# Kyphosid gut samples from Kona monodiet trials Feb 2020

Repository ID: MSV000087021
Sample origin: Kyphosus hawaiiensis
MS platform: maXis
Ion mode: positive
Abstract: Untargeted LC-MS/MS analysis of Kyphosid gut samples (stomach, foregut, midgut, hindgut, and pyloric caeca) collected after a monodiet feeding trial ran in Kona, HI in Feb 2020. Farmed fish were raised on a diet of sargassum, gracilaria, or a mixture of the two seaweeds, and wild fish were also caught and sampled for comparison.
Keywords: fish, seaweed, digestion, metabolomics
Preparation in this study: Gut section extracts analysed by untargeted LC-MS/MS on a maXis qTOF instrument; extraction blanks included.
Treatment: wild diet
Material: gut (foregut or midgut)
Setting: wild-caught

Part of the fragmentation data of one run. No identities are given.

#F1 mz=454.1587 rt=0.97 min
81.024 7
86.087 49
87.091 4
98.976 10
110.062 3
127.044 54
129.097 4
130.042 3
132.095 100
133.098 10
137.039 6
225.084 10
258.058 4
312.119 3

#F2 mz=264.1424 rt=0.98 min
86.087 100
87.023 6
87.090 7
98.088 6
128.101 5
131.051 9
132.095 80
133.098 6
136.056 5
182.113 16
200.124 76
201.128 8
228.120 15
246.131 4

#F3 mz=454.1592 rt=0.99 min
86.087 53
98.976 9
110.065 5
127.044 43
129.095 5
132.095 100
133.099 7
136.057 6
156.072 6
177.031 5
206.068 7
225.085 10
226.083 5
340.063 5

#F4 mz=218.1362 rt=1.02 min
84.071 20
85.019 100
86.088 9
110.063 7
114.030 13
130.025 8
130.058 14
130.082 10
132.038 8
143.020 6
144.097 14
147.106 8
158.054 7
218.134 8

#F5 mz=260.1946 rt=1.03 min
84.035 28
84.071 100
86.087 96
112.043 38
116.062 14
129.095 48
130.080 93
132.096 27
147.107 40
158.084 15
175.115 22
182.114 16
200.124 34
228.121 14

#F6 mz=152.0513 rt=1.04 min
80.015 7
82.030 7
91.044 5
93.047 5
102.943 9
104.961 7
107.028 7
108.073 8
110.027 34
111.029 5
134.038 5
135.024 100
136.027 7
152.051 23

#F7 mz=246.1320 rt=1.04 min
84.036 27
84.071 34
86.086 19
87.023 19
116.062 19
128.063 25
129.096 21
130.080 21
131.051 33
136.107 16
147.107 21
164.103 16
182.113 76
200.124 100

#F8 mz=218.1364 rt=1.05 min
84.071 21
85.019 100
85.071 4
86.087 6
91.044 6
110.064 6
129.095 7
130.025 13
130.059 11
130.084 4
144.096 12
159.058 5
199.052 5
218.135 6

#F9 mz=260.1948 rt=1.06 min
84.035 23
84.071 100
86.087 51
102.046 10
112.043 32
116.063 14
129.095 45
130.080 46
136.069 10
140.065 12
147.107 29
168.061 10
175.114 25
200.123 15

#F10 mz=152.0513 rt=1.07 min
80.014 4
84.071 4
91.044 11
93.048 10
106.885 4
107.027 4
108.072 13
109.033 7
110.028 33
122.918 5
134.040 3
135.024 100
136.013 7
152.052 19

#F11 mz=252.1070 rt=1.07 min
84.071 3
86.086 2
110.027 3
119.028 6
127.044 12
136.055 71
137.040 100
138.040 6

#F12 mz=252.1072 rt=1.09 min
84.072 2
110.023 3
119.028 6
127.043 13
136.055 45
137.040 100
138.042 6
